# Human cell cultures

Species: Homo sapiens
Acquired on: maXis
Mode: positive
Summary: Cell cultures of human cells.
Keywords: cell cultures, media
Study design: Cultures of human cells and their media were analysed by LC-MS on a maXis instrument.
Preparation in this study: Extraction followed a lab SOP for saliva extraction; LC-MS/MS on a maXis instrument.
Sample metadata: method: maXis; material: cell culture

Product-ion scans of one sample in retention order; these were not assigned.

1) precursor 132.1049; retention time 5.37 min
```text
86.097 (100.0)
114.960 (21.5)
132.107 (65.0)
```

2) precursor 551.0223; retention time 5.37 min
```text
117.958 (30.1)
131.976 (33.1)
273.950 (29.7)
362.942 (33.1)
375.892 (31.4)
394.184 (36.8)
454.969 (42.7)
483.778 (27.2)
499.854 (28.0)
516.356 (44.8)
520.666 (35.2)
527.483 (26.0)
527.987 (100.0)
528.504 (29.3)
536.996 (27.2)
537.505 (49.4)
537.998 (69.4)
539.504 (28.9)
```

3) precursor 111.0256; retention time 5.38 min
```text
87.005 (23.0)
88.024 (19.3)
93.175 (4.6)
97.008 (27.9)
99.514 (34.2)
100.516 (24.1)
108.517 (48.3)
109.517 (100.0)
```

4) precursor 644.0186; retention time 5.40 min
```text
116.993 (38.9)
360.728 (15.1)
375.774 (25.6)
380.735 (23.9)
437.974 (17.9)
472.795 (15.4)
496.676 (30.2)
511.815 (15.1)
526.251 (13.0)
556.818 (23.9)
574.744 (18.9)
592.595 (23.9)
610.371 (15.8)
614.201 (23.5)
623.707 (18.2)
640.930 (24.9)
642.367 (16.8)
644.019 (100.0)
```

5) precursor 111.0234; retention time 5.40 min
```text
99.511 (100.0)
99.944 (8.9)
100.017 (55.0)
100.511 (29.0)
100.738 (4.7)
101.977 (7.7)
108.517 (71.6)
```

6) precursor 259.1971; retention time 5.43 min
```text
101.061 (27.1)
111.047 (19.7)
113.133 (8.2)
129.054 (100.0)
130.058 (6.7)
147.067 (52.7)
```

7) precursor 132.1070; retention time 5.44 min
```text
86.097 (100.0)
87.101 (78.3)
111.019 (91.3)
113.050 (82.6)
124.963 (62.0)
```

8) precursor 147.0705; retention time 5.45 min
```text
100.990 (7.6)
101.065 (15.3)
102.065 (6.0)
111.044 (15.6)
112.043 (4.8)
129.055 (100.0)
130.049 (4.7)
131.055 (5.1)
```

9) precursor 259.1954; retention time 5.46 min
```text
101.060 (14.8)
111.045 (11.9)
129.056 (100.0)
130.058 (8.9)
147.066 (63.2)
148.071 (6.8)
```

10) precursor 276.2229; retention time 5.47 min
```text
101.062 (36.5)
125.004 (24.7)
129.055 (100.0)
133.973 (29.9)
147.065 (81.2)
216.859 (10.7)
258.001 (18.1)
259.190 (21.4)
274.285 (15.9)
274.340 (4.8)
```

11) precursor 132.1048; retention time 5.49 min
```text
86.097 (100.0)
101.017 (36.8)
109.018 (54.9)
110.072 (20.0)
111.025 (84.4)
111.997 (10.8)
112.019 (34.3)
113.024 (35.5)
115.966 (24.1)
116.997 (15.6)
117.965 (22.2)
123.086 (32.1)
124.967 (17.5)
```

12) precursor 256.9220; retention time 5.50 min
```text
142.942 (20.3)
156.943 (19.3)
176.860 (21.6)
197.889 (21.6)
197.909 (20.3)
210.897 (18.3)
215.889 (39.9)
216.893 (19.3)
217.855 (17.6)
228.897 (23.9)
233.897 (100.0)
233.940 (55.8)
234.908 (26.1)
235.865 (20.8)
246.904 (22.9)
251.911 (68.1)
253.879 (24.9)
256.922 (38.5)
```

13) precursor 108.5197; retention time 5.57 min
```text
86.944 (52.9)
87.003 (57.4)
88.003 (100.0)
98.015 (62.5)
```

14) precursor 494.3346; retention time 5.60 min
```text
104.105 (7.6)
125.004 (6.5)
184.032 (9.6)
184.074 (100.0)
267.936 (8.9)
271.136 (5.7)
276.967 (7.9)
312.269 (6.9)
359.228 (8.0)
394.802 (5.6)
447.206 (7.1)
451.778 (8.8)
460.226 (7.6)
465.300 (7.0)
473.824 (5.7)
476.297 (11.8)
477.256 (7.1)
477.300 (6.1)
```

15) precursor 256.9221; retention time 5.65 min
```text
101.061 (32.9)
117.966 (24.9)
149.140 (43.9)
204.191 (34.2)
215.893 (17.7)
215.933 (21.9)
217.878 (31.2)
223.888 (35.9)
231.871 (27.9)
233.907 (100.0)
235.903 (69.2)
236.785 (18.6)
249.856 (25.3)
251.911 (28.3)
252.916 (27.0)
252.961 (30.4)
253.906 (57.0)
255.254 (33.3)
```

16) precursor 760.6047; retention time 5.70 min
```text
120.081 (5.7)
184.073 (100.0)
185.077 (19.6)
213.090 (8.7)
231.130 (7.8)
340.151 (8.3)
355.896 (6.5)
364.806 (6.9)
369.195 (9.5)
479.769 (5.8)
484.707 (6.2)
500.590 (5.9)
510.366 (5.7)
530.135 (5.9)
683.883 (8.5)
718.561 (6.9)
741.751 (11.3)
758.564 (9.3)
```

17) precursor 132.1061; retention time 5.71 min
```text
86.098 (46.4)
97.009 (23.3)
97.055 (3.8)
111.020 (23.3)
115.962 (31.7)
120.024 (27.1)
132.105 (100.0)
```

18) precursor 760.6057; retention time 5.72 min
```text
184.074 (100.0)
186.124 (5.9)
187.066 (4.0)
317.012 (4.9)
385.217 (4.5)
422.252 (5.0)
445.187 (5.6)
517.651 (4.3)
524.944 (5.9)
613.023 (4.9)
622.284 (4.4)
699.638 (4.3)
703.692 (4.5)
719.850 (5.6)
735.877 (8.1)
738.984 (4.5)
741.828 (9.3)
758.567 (10.9)
```

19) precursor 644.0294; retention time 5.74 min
```text
144.985 (89.1)
324.795 (100.0)
347.146 (44.5)
364.763 (37.6)
389.750 (42.6)
437.728 (40.6)
469.927 (56.4)
509.686 (30.7)
522.859 (47.5)
541.772 (90.1)
564.607 (55.5)
589.378 (37.6)
604.982 (40.6)
618.274 (65.4)
619.727 (69.3)
626.360 (42.6)
626.423 (65.4)
640.425 (53.4)
```

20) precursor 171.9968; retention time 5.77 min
```text
100.053 (23.0)
116.970 (30.1)
125.968 (26.3)
126.083 (6.0)
130.962 (16.8)
139.984 (20.3)
148.979 (100.0)
```

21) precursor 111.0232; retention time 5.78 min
```text
79.999 (77.8)
87.005 (100.0)
98.966 (32.8)
99.016 (61.6)
100.056 (9.6)
100.959 (50.0)
101.006 (56.5)
108.941 (14.6)
109.021 (55.0)
```

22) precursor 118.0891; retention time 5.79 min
```text
100.960 (12.0)
118.089 (100.0)
```

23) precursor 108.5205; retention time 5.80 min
```text
98.012 (16.0)
99.512 (100.0)
99.575 (4.1)
108.520 (19.2)
```

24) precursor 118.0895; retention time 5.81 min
```text
99.515 (20.2)
118.086 (100.0)
```

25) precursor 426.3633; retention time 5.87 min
```text
129.992 (4.1)
144.102 (9.0)
184.076 (9.5)
273.882 (7.0)
277.915 (12.3)
295.975 (4.6)
299.131 (9.3)
311.192 (5.3)
339.849 (9.1)
343.729 (7.3)
343.846 (6.0)
353.167 (12.3)
357.713 (5.9)
360.184 (10.5)
367.287 (7.7)
378.866 (6.1)
383.234 (7.1)
426.360 (100.0)
```

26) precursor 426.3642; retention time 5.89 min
```text
85.035 (100.0)
95.018 (73.5)
121.098 (82.1)
132.092 (60.7)
152.041 (86.3)
248.788 (66.7)
263.904 (63.3)
269.160 (65.8)
289.045 (58.1)
342.074 (42.7)
361.809 (97.4)
368.832 (55.5)
378.126 (91.4)
382.328 (86.3)
384.698 (57.3)
405.449 (59.8)
408.101 (94.0)
423.960 (67.5)
```

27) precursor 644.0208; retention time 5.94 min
```text
86.087 (100.0)
209.958 (68.7)
315.018 (72.6)
371.804 (86.3)
425.145 (82.4)
460.058 (39.2)
512.914 (37.3)
519.156 (22.6)
519.563 (14.7)
523.137 (41.2)
557.231 (38.3)
587.003 (56.9)
600.329 (27.5)
602.610 (19.6)
607.015 (64.7)
625.362 (48.1)
642.427 (38.3)
```

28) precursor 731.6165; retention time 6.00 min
```text
86.098 (7.1)
102.090 (6.3)
132.964 (5.4)
155.081 (5.7)
178.977 (5.0)
184.075 (100.0)
185.088 (6.0)
218.126 (6.3)
250.921 (6.3)
340.212 (5.0)
396.059 (5.5)
457.915 (8.9)
468.254 (9.1)
542.756 (7.2)
547.797 (6.6)
562.758 (6.0)
685.608 (6.3)
731.611 (14.6)
```

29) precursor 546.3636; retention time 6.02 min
```text
129.104 (15.9)
132.105 (22.9)
184.071 (32.1)
194.002 (20.8)
205.193 (19.6)
209.114 (17.1)
217.037 (19.6)
240.089 (15.3)
258.087 (30.0)
297.898 (16.5)
300.371 (30.0)
319.804 (17.4)
378.368 (36.7)
406.733 (23.5)
423.801 (12.5)
427.115 (9.8)
496.353 (13.8)
546.366 (100.0)
```

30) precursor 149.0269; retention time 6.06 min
```text
112.957 (20.0)
115.024 (16.5)
149.027 (100.0)
```

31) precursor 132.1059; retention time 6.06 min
```text
86.097 (18.9)
98.004 (12.2)
110.020 (13.2)
112.968 (4.0)
113.966 (14.7)
115.968 (8.8)
120.025 (11.8)
122.027 (13.3)
128.966 (6.7)
132.104 (100.0)
```

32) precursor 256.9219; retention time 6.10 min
```text
114.958 (18.7)
115.962 (57.9)
175.972 (15.4)
192.876 (22.0)
192.912 (17.2)
211.885 (15.7)
215.890 (16.3)
217.883 (25.2)
233.901 (100.0)
233.937 (20.8)
239.150 (30.3)
245.903 (30.9)
246.913 (23.7)
251.908 (92.6)
251.955 (16.0)
252.902 (24.3)
253.912 (36.2)
255.111 (18.1)
```

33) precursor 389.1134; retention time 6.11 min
```text
167.057 (25.9)
184.035 (17.8)
207.046 (22.7)
209.019 (26.5)
223.068 (55.3)
225.041 (100.0)
227.056 (17.2)
248.060 (22.0)
250.832 (21.4)
257.935 (20.7)
260.061 (19.4)
265.024 (23.0)
285.023 (22.3)
287.798 (30.7)
297.072 (26.9)
300.061 (20.7)
368.845 (19.4)
371.097 (36.9)
```

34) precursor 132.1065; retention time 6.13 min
```text
87.103 (16.1)
113.959 (5.4)
115.961 (22.4)
132.103 (100.0)
```

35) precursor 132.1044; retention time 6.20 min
```text
86.099 (100.0)
87.095 (24.7)
99.948 (18.2)
113.963 (41.4)
```

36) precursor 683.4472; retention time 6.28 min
```text
176.103 (10.8)
199.147 (11.4)
221.068 (14.3)
296.061 (13.3)
302.166 (10.9)
398.788 (10.0)
437.829 (10.6)
524.393 (11.3)
539.730 (11.1)
597.348 (10.5)
599.624 (15.4)
622.013 (10.6)
645.081 (10.9)
652.030 (18.1)
664.592 (10.6)
666.696 (10.1)
669.630 (14.1)
683.439 (100.0)
```

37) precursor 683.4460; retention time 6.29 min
```text
184.077 (10.3)
238.139 (7.2)
271.156 (9.6)
319.005 (13.1)
339.175 (14.4)
339.703 (11.8)
357.001 (9.0)
361.107 (9.4)
393.946 (10.1)
396.231 (6.6)
419.240 (8.1)
432.001 (7.4)
582.645 (8.2)
606.719 (8.1)
615.391 (8.1)
618.569 (10.4)
680.737 (10.3)
683.437 (100.0)
```

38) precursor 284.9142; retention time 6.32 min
```text
123.115 (43.9)
171.175 (33.5)
177.164 (31.3)
197.187 (22.2)
203.061 (27.8)
207.132 (12.2)
208.884 (20.9)
215.887 (50.4)
228.858 (25.7)
240.871 (30.9)
248.985 (26.1)
251.913 (27.8)
260.891 (18.7)
261.887 (62.6)
265.222 (29.1)
279.900 (63.0)
283.102 (4.8)
283.261 (100.0)
```

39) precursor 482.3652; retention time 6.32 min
```text
104.110 (50.6)
220.038 (14.3)
240.102 (14.7)
252.050 (14.7)
253.183 (13.4)
257.987 (30.3)
265.211 (11.8)
308.111 (10.7)
326.088 (16.0)
342.308 (24.3)
352.861 (5.5)
375.916 (12.9)
378.827 (13.6)
423.245 (16.9)
426.783 (5.7)
478.319 (6.1)
480.331 (23.5)
482.369 (100.0)
```

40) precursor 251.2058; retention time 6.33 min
```text
81.072 (70.7)
91.054 (35.9)
109.106 (51.9)
121.069 (21.0)
135.113 (42.0)
139.077 (44.2)
145.100 (48.1)
151.111 (28.7)
151.149 (51.4)
181.134 (48.6)
191.177 (75.1)
196.140 (9.9)
215.174 (30.9)
229.974 (35.9)
233.189 (100.0)
233.897 (36.5)
235.944 (40.9)
```

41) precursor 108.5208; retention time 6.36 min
```text
97.031 (71.4)
98.009 (100.0)
98.079 (8.1)
100.020 (58.4)
101.015 (50.9)
```

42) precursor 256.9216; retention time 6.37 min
```text
176.990 (19.5)
187.110 (34.0)
189.865 (32.0)
197.128 (37.4)
215.886 (31.1)
219.207 (26.6)
231.902 (43.6)
233.898 (100.0)
235.872 (18.3)
241.224 (30.7)
246.050 (42.3)
251.914 (52.3)
251.991 (5.0)
252.919 (16.6)
```

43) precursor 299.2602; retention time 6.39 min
```text
95.085 (39.8)
102.961 (69.0)
111.083 (42.7)
115.077 (73.8)
115.961 (81.5)
116.972 (82.5)
181.164 (92.2)
215.896 (100.0)
218.997 (68.0)
235.235 (56.3)
251.909 (91.3)
276.095 (54.4)
281.244 (78.7)
283.157 (54.4)
283.187 (37.9)
289.789 (86.4)
297.269 (82.5)
297.320 (51.5)
```

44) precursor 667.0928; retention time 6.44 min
```text
226.050 (13.5)
232.176 (17.1)
246.919 (6.0)
285.177 (14.8)
287.024 (6.3)
351.949 (17.9)
356.702 (17.6)
401.010 (9.0)
414.977 (10.4)
456.014 (11.1)
567.706 (11.1)
599.750 (10.1)
604.537 (8.4)
622.018 (100.0)
623.014 (7.2)
623.049 (7.7)
646.988 (11.8)
665.442 (9.7)
```

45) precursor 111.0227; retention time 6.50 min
```text
99.513 (92.7)
108.515 (100.0)
109.517 (21.8)
```

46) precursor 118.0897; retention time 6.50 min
```text
94.947 (23.3)
112.957 (15.7)
114.961 (5.1)
118.089 (100.0)
```

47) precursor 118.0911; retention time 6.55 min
```text
98.966 (17.4)
107.016 (26.2)
118.088 (100.0)
```

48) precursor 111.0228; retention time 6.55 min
```text
96.012 (84.6)
97.010 (57.7)
98.961 (47.4)
100.015 (100.0)
106.072 (11.5)
109.018 (65.4)
109.129 (15.4)
```

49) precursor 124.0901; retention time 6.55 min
```text
123.085 (25.0)
124.040 (14.6)
124.089 (100.0)
```

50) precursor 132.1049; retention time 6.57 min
```text
86.097 (45.0)
91.965 (16.8)
100.018 (18.9)
111.023 (29.7)
112.964 (6.9)
113.962 (13.0)
114.957 (20.8)
120.024 (5.5)
132.105 (100.0)
```

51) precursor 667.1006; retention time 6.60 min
```text
185.940 (12.2)
206.970 (14.8)
223.097 (12.6)
228.974 (23.6)
248.114 (12.8)
353.200 (19.9)
397.730 (11.2)
411.997 (14.0)
476.001 (11.4)
476.675 (13.6)
528.704 (15.2)
542.526 (11.6)
567.079 (14.6)
569.303 (13.0)
596.593 (12.6)
622.022 (100.0)
623.019 (16.5)
629.028 (11.6)
```

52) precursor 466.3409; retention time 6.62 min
```text
139.148 (15.7)
188.935 (13.2)
205.872 (8.1)
294.322 (41.2)
295.321 (13.0)
300.060 (17.4)
312.318 (11.6)
312.956 (7.4)
320.837 (13.0)
334.732 (16.1)
392.305 (9.8)
413.860 (12.5)
419.166 (9.4)
423.286 (11.4)
450.332 (11.9)
464.252 (21.3)
464.764 (17.7)
466.335 (100.0)
```

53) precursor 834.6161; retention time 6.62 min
```text
86.098 (6.2)
91.057 (5.7)
104.107 (4.7)
117.959 (4.7)
155.022 (5.5)
181.063 (6.4)
184.075 (100.0)
226.121 (7.2)
238.088 (7.7)
254.152 (7.2)
372.927 (6.1)
434.727 (5.8)
545.356 (4.9)
573.487 (5.0)
712.602 (4.7)
742.420 (5.1)
823.089 (5.2)
829.349 (5.9)
```

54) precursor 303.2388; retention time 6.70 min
```text
106.073 (71.3)
119.082 (100.0)
138.136 (60.9)
161.095 (69.6)
167.111 (76.5)
175.114 (83.4)
175.148 (99.1)
179.109 (68.7)
183.117 (64.4)
201.131 (80.9)
201.156 (71.3)
222.213 (100.0)
223.175 (77.4)
225.157 (75.6)
237.162 (99.1)
261.891 (61.7)
279.904 (61.7)
280.909 (87.8)
```

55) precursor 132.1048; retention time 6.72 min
```text
86.098 (48.2)
86.115 (25.0)
88.022 (31.6)
109.019 (14.8)
110.020 (20.9)
111.019 (23.4)
112.965 (13.9)
114.960 (19.1)
117.958 (10.2)
132.102 (100.0)
```

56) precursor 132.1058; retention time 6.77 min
```text
86.099 (39.6)
119.957 (16.4)
132.102 (100.0)
```

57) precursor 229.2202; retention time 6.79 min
```text
83.100 (100.0)
89.062 (16.2)
103.076 (93.7)
135.966 (59.5)
144.994 (72.1)
193.123 (40.5)
```

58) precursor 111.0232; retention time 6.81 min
```text
98.962 (20.5)
99.513 (23.9)
108.518 (100.0)
109.020 (30.4)
109.520 (40.4)
```

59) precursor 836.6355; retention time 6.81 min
```text
184.075 (100.0)
185.084 (5.3)
274.115 (4.3)
502.350 (4.9)
774.477 (4.9)
815.946 (4.1)
834.604 (32.7)
```

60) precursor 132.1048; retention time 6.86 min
```text
85.933 (7.8)
86.097 (48.2)
87.100 (8.9)
132.103 (100.0)
```

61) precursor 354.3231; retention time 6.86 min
```text
111.108 (35.5)
115.052 (30.8)
131.084 (27.8)
236.236 (32.9)
265.890 (39.3)
308.861 (22.2)
309.136 (35.1)
313.287 (55.1)
315.298 (40.2)
315.818 (28.2)
331.304 (100.0)
331.872 (5.6)
332.302 (34.2)
352.331 (21.4)
```

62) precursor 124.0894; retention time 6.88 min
```text
123.974 (13.0)
124.087 (100.0)
124.328 (3.6)
```

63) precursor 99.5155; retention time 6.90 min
```text
99.512 (100.0)
99.608 (9.7)
99.831 (4.5)
100.014 (62.0)
```

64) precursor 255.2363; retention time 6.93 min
```text
95.087 (26.0)
125.097 (20.5)
129.101 (39.9)
139.112 (19.8)
141.988 (20.7)
163.146 (24.6)
171.145 (28.2)
177.161 (27.6)
181.111 (21.2)
181.159 (30.1)
186.154 (20.3)
192.908 (28.0)
219.220 (18.5)
231.021 (19.4)
233.895 (55.8)
237.222 (100.0)
251.910 (26.0)
255.235 (34.9)
```

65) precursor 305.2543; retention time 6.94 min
```text
182.886 (58.1)
198.862 (57.3)
203.062 (100.0)
203.876 (53.9)
203.973 (17.1)
216.889 (69.2)
231.868 (36.8)
257.234 (47.9)
263.939 (58.1)
282.078 (74.4)
```

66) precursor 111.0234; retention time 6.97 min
```text
98.011 (32.0)
100.009 (81.0)
109.016 (100.0)
```

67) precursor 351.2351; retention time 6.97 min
```text
124.084 (7.7)
131.082 (4.0)
171.049 (2.4)
184.074 (28.1)
262.255 (10.2)
325.906 (2.1)
329.166 (7.6)
332.311 (9.5)
349.214 (9.2)
351.230 (100.0)
```

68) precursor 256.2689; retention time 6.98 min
```text
95.084 (6.7)
97.098 (7.8)
107.085 (11.2)
115.967 (7.9)
125.136 (4.1)
149.139 (6.4)
171.139 (7.2)
179.175 (5.1)
196.128 (2.8)
215.886 (12.8)
219.206 (5.9)
231.901 (5.2)
231.946 (5.4)
233.903 (17.3)
237.045 (3.6)
237.224 (4.1)
252.922 (5.5)
256.265 (100.0)
```

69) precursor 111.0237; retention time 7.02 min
```text
79.997 (63.5)
87.004 (58.3)
88.004 (62.0)
88.026 (36.5)
89.010 (13.5)
97.026 (8.9)
99.018 (47.4)
100.018 (69.8)
100.060 (8.3)
100.131 (10.4)
104.954 (32.8)
106.013 (14.6)
109.019 (100.0)
109.043 (19.3)
111.024 (46.9)
```

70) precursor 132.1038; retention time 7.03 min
```text
86.096 (45.2)
101.081 (4.5)
111.025 (21.5)
115.965 (12.4)
132.105 (100.0)
```

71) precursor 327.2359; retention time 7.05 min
```text
117.039 (58.1)
139.040 (100.0)
175.108 (65.8)
243.887 (58.9)
253.907 (69.2)
261.903 (50.4)
263.028 (58.1)
263.887 (57.3)
273.194 (49.6)
279.908 (94.8)
281.914 (52.1)
325.260 (52.1)
```

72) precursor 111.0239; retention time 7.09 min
```text
79.998 (29.0)
86.945 (25.9)
88.007 (40.5)
97.007 (28.3)
97.982 (38.0)
98.008 (88.2)
98.963 (29.9)
99.980 (14.6)
100.013 (100.0)
100.050 (8.7)
101.012 (57.0)
101.068 (5.9)
106.014 (34.9)
109.019 (30.2)
```

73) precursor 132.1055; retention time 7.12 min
```text
86.097 (100.0)
113.961 (73.6)
114.955 (77.0)
```

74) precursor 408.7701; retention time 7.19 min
```text
119.085 (95.1)
149.012 (58.2)
149.098 (71.3)
172.036 (96.7)
184.080 (47.5)
199.029 (51.7)
201.005 (86.1)
203.018 (58.2)
225.056 (67.2)
237.119 (58.2)
245.065 (47.5)
251.038 (68.0)
257.085 (54.9)
269.802 (100.0)
274.970 (68.0)
292.090 (53.3)
337.192 (48.4)
407.197 (74.6)
```
